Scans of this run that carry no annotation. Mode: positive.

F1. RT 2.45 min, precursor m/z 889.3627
176.1281 3
244.1539 100
273.1809 10
303.1901 10
357.2017 2
387.2117 41
501.2439 5
519.2537 3
529.2375 3
547.2485 38
709.3013 9
889.3647 3

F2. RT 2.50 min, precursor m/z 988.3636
296.3069 4
366.1402 8
406.1714 8
416.6909 5
448.1559 100
488.4541 5
501.4478 6
529.2620 5
542.2063 18
568.2254 14
610.2074 43
624.3801 5
650.2382 96
729.9836 6
744.2957 15
754.4860 6
786.2828 10
812.2921 70
865.1682 5
974.7132 5

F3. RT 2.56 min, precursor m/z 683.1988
403.1063 9
405.0677 18
415.1060 7
433.0620 14
435.0778 3
499.1081 2
517.1193 8
544.1271 4
551.1819 5
562.1444 5
631.2089 2
647.1829 16
648.1885 3
664.2678 2
665.1938 100
666.1936 15

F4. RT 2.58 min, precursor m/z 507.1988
122.0710 2
244.1539 100
245.1573 10
489.1878 4
505.2476 3
507.1994 44

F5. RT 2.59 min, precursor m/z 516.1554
265.1111 5
283.1219 28
284.1247 4
315.0938 45
316.0963 5
339.0938 3
343.1357 4
357.1213 3
370.1355 8
398.1309 3
416.1412 100
417.1438 16
498.2043 3
499.2224 2

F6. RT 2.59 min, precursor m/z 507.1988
226.1430 4
244.1539 100
245.1573 6
427.1908 5
470.2428 3
471.1768 6
487.2398 3
488.2513 13
489.1885 23
489.2482 3
490.1897 3

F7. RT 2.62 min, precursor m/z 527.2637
231.1236 2
249.1341 3
362.1639 3
379.1902 19
380.1732 21
381.1767 4
397.2008 100
398.2035 14
491.2422 4
509.2542 14
510.2637 3

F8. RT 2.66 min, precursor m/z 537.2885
271.1168 3
405.1292 12
429.2261 2
447.2366 9
465.2474 15
483.2582 16
501.2688 10
519.2224 3
519.2791 100
520.2845 13

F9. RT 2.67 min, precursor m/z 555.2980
70.9147 3
104.1075 4
110.0715 5
122.0708 20
123.0800 5
124.0875 9
136.0765 3
139.0985 3
167.0936 5
177.2169 3
189.0607 2
191.0593 3
216.0808 6
244.1555 4
249.1357 8
265.1141 2
268.7434 2
281.1088 4
283.1239 5
314.0873 5
315.0953 4
325.1361 5
404.1994 4
422.2119 6
466.2005 2
536.2669 4
537.2275 7
553.2463 100

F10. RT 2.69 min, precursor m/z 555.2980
244.1541 2
249.1332 3
283.1223 2
422.2096 9
495.2403 100
496.2433 28
497.2427 5
509.1954 3
535.2159 9
536.2130 9
536.2521 7
537.2269 24
538.1983 4
553.2457 7
555.3029 8

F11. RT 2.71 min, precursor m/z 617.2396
212.8281 2
283.1216 5
315.0927 6
317.1062 2
325.1364 2
416.1411 9
467.2235 4
469.1684 3
470.1516 9
485.1943 2
487.1784 100
537.2221 4
555.2433 2
563.2875 4
572.2634 2
580.2762 11
581.2905 5
597.2133 8
597.2816 7
598.1927 12
598.2887 27
599.2239 60
599.3022 6
600.2155 6

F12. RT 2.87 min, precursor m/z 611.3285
249.1485 6
267.1607 2
295.1546 4
355.1892 2
373.2007 8
391.2112 12
403.1558 3
409.2211 11
421.1674 4
427.2320 16
445.2426 38
463.2533 100
481.2677 5
503.2624 3
521.2722 3
549.2676 2
557.2932 4
575.2982 4
592.2333 4
592.3085 3
593.2308 9
593.3256 20
594.2623 4

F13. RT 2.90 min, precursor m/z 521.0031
161.0596 11
179.0707 15
185.0953 9
199.1117 13
203.1064 13
207.0650 10
217.1215 16
225.0770 9
227.1068 16
245.1169 47
263.1275 100
264.1319 11
268.9807 15
270.9785 12
281.1378 84
286.9914 24
288.9897 16
305.0020 13
306.9995 10
361.0643 55
363.0623 56
388.2115 17
484.2447 10
488.2550 10
501.2147 64
502.2159 33
502.2661 16
503.2183 27

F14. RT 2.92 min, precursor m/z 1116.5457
95.0486 8
211.0956 8
274.1276 9
292.1382 52
310.1491 19
322.1474 9
364.1382 9
364.1569 13
368.1542 38
382.1670 16
400.1586 35
410.1646 40
418.1693 90
428.1717 11
436.1801 100
437.1820 9
454.1901 33
472.2021 35
546.2525 11
582.2717 13
658.3363 8
772.3650 9
790.3762 11
1008.4694 17
1026.4901 26
1044.5051 25
1062.5072 30
1080.5248 19

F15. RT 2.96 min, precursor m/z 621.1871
315.0952 3
411.1621 7
412.1467 18
429.1729 100
430.1761 3
477.9904 2
489.2705 4
540.0053 11
588.2623 3
601.2352 4
601.3101 4
602.2358 6
602.3152 4
603.1871 2
603.2883 11

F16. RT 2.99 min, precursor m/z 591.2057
263.0955 3
282.1140 2
352.2330 2
444.1179 8
461.1452 100
462.1476 19
572.2740 3
573.1954 12
573.2761 4
574.1877 3
574.2841 2

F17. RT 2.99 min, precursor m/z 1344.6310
790.3815 2
942.4328 2
960.4397 4
978.4489 8
996.4631 8
1026.4885 3
1044.4980 8
1045.5011 2
1062.5116 18
1063.5161 4
1080.5203 15
1081.5110 3
1098.5175 3
1182.5427 2
1200.5493 4
1218.5682 7
1236.5775 14
1237.5848 4
1254.5868 33
1255.5902 9
1272.5979 71
1273.6016 19
1290.6084 100
1291.6118 29
1308.6189 95
1309.6202 32
1326.6292 30
1327.6324 9

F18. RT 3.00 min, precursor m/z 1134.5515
188.0925 13
220.0184 8
274.1288 20
292.1390 100
310.1482 35
324.2545 8
355.3117 8
364.1580 8
368.1534 48
382.1711 22
400.1653 18
410.1660 23
418.1695 52
428.1765 26
436.1803 56
454.1918 23
472.2020 21
546.2545 14
564.2613 12
582.2766 47
658.3457 11
772.3708 10
988.7880 8
1008.4667 15
1026.4800 25
1044.4878 27
1062.5089 47
1080.5068 19

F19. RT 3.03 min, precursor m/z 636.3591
256.8446 6
280.1636 7
283.1223 20
308.2039 8
315.0948 8
321.1777 7
338.0569 7
352.2305 12
464.2731 14
503.8122 6
569.2764 34
570.2770 90
571.2759 67
572.2623 15
574.3329 6
599.2975 15
600.3138 21
601.3192 19
616.2967 55
617.2943 45
618.2142 12
618.2404 16
618.3297 100
619.3327 41
628.4457 7

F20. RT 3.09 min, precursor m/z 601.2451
261.1268 18
263.0955 17
280.1215 7
281.1061 10
283.1222 10
321.1473 15
326.1310 5
358.1372 17
382.1897 14
412.1463 57
413.1473 10
429.1741 18
439.1582 31
440.1612 5
442.2113 100
443.2138 18
471.1849 11
485.1626 19
523.2140 27
541.2221 96
542.2256 20
565.2167 5
581.2744 5
582.2902 11
583.2305 49
584.2256 12
584.2972 9
599.3242 30

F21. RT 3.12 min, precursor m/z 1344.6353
790.3763 2
960.4380 4
978.4546 6
996.4575 7
1044.4985 7
1062.5089 17
1080.5190 14
1200.5530 2
1218.5730 4
1236.5795 10
1254.5875 24
1272.5989 58
1273.5988 2
1289.5886 2
1290.6079 97
1291.6166 3
1307.6099 2
1308.6190 100
1309.6195 5
1324.6022 3
1325.6356 3
1326.6298 43
1327.6106 3

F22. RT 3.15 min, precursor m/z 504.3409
133.0887 2
177.1122 5
178.0862 7
221.1383 4
235.1174 3
265.1642 3
283.1754 2
309.1907 3
327.2007 2
353.2169 3
355.2121 3
371.2274 6
415.2537 7
441.2290 6
459.2801 100
460.2872 24
461.2920 3
478.1038 2
486.2380 4
487.2411 11
488.2498 12

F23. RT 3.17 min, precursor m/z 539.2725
437.2361 2
453.0884 2
479.2462 11
481.2620 100
519.2219 3
521.2477 2
539.2672 42

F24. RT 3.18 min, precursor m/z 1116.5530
1026.4889 8
1044.4998 23
1062.5104 58
1080.5217 100
1098.5359 57

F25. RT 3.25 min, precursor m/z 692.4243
104.1035 5
104.1107 4
226.1393 5
262.1291 6
280.1392 4
418.3317 5
436.3422 18
437.3476 4
444.3549 7
452.3164 5
462.3171 8
462.3676 17
463.3693 6
464.3347 7
470.3247 7
480.3713 5
488.3377 14
489.3398 4
506.3475 15
524.3577 100
525.3611 30
526.3627 4
542.3682 97
543.3719 29
560.3781 19
674.4121 14
675.4189 6
692.4244 51

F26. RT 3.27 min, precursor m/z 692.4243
418.3318 5
436.3420 17
437.3439 4
444.3545 7
446.3258 9
462.3166 7
462.3678 15
463.3698 5
464.2690 6
464.3331 7
470.3247 6
488.3370 15
506.3479 18
507.3521 4
524.3582 100
525.3611 29
542.3688 74
543.3720 26
560.3791 23
561.3825 8
656.4113 6
663.4203 11
674.4161 46
675.4177 23

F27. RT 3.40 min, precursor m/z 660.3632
347.1656 3
376.1945 4
392.1927 4
402.2111 3
458.2401 5
474.2312 4
476.2440 4
478.2359 3
502.2629 5
526.2612 4
544.2746 11
596.3354 4
605.3110 3
606.3260 6
607.3162 3
614.3310 5
616.3503 4
622.3234 8
623.3232 9
624.3386 40
625.3461 13
640.3323 46
641.3301 47
642.3489 100
643.3575 32
644.3684 6
658.3261 5
660.3649 5

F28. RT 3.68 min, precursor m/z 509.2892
196.1328 2
423.2850 3
429.2743 4
447.2849 19
448.2882 5
465.2953 100
466.2986 27
467.3011 3

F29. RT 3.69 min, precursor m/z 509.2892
447.2892 5
451.2516 63
452.2552 2
463.2509 2
465.2957 100
466.2988 28
467.3016 3
491.3146 4
492.2119 2
509.2894 62

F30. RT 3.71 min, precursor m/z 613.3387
613.3389 100

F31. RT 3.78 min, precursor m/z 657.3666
640.3315 1
657.3661 100

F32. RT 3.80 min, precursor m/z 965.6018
683.4142 27
753.4721 24
769.4760 25
771.4824 46
787.4844 27
789.4931 65
790.4977 38
807.5027 86
808.5065 44
821.5219 37
825.5133 89
826.5161 52
839.5306 60
840.5317 40
843.5248 100
844.5258 62
857.5400 79
858.5419 48
861.5344 57
862.5366 35
875.5499 90
876.5535 54
893.5607 84
894.5661 53
911.5734 79
912.5784 57
929.5851 65
930.5906 36

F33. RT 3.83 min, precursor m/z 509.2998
451.2514 62
452.2547 3
507.2778 7
509.3029 100

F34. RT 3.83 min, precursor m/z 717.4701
216.1771 2
302.2129 3
420.2373 66
421.2393 3
464.2635 85
465.2652 5
519.2750 2
613.3354 3
626.3488 4
627.3196 2
647.4243 13
648.4214 2
657.3655 100
658.3698 37
659.3731 7
697.3374 3
697.4227 4
698.3712 6
699.3716 10
700.3891 11
715.3710 49
717.4649 29

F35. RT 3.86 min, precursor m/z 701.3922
701.3915 100

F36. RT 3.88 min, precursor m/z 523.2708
89.0593 1
104.1066 1
122.0709 1
132.1018 1
133.0856 1
283.1213 1
505.2499 1
523.2713 100

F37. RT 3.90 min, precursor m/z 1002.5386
67.9035 1
79.0886 1
211.0578 1
224.8118 1
282.9531 1
293.1354 1
404.9224 1
423.6665 1
585.9001 1
631.8181 1
767.1373 1
939.2109 1
984.5132 1
1000.5244 22
1002.5408 100

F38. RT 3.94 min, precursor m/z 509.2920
465.2652 1
509.2924 100

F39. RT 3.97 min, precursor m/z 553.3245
495.2770 4
496.2805 1
553.3187 100

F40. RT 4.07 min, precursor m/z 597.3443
597.3439 100

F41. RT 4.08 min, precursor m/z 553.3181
509.2921 1
553.3187 100

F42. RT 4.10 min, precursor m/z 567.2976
509.2878 1
565.2764 8
567.2972 100

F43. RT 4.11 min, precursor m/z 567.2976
465.2666 3
509.2924 100
510.2959 7
567.2971 51

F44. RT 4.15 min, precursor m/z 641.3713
624.3361 1
641.3710 100

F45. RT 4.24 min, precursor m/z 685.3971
685.3965 100

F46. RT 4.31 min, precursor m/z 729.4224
729.4220 100

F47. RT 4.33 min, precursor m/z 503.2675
167.0924 6
189.1130 9
207.0469 4
219.1234 6
220.1307 4
221.1388 3
237.1300 9
247.1180 3
248.1266 3
249.1343 9
250.1216 3
251.1496 3
253.1250 4
306.1878 38
307.1911 6
318.1874 3
319.1696 3
336.1981 5
357.1828 6
382.2036 5
410.2250 3
427.2514 100
428.2543 29
429.2510 4
455.2463 52
456.2491 17
457.2598 8
485.2561 3

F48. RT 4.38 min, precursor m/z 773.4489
755.4517 1
773.4486 100

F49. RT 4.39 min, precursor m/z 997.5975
95.0488 1
127.0133 1
133.0848 2
135.0795 1
163.1112 1
181.1217 1
216.1735 1
249.1958 14
250.1985 1
253.0883 2
259.9777 1
281.1187 1
320.6597 1
342.1356 1
375.8772 1
393.6938 1
414.1938 1
464.2628 11
465.2710 2
578.6066 1
693.4861 1
760.5224 1
793.5779 1
809.0284 1
813.4966 1
865.5622 3
866.5566 2
997.5972 100

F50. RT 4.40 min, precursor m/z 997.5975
420.2370 7
464.2632 11
465.2668 2
865.5552 100
866.5583 44
867.5610 5

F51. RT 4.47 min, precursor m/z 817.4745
817.4756 100

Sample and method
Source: Ostreopsis
Acquired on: LTQ Orbitrap Elite
Material: culture supernatant
Extract: PPL solid phase extraction at pH 8
Method: HCD 25 fragmentation
Title: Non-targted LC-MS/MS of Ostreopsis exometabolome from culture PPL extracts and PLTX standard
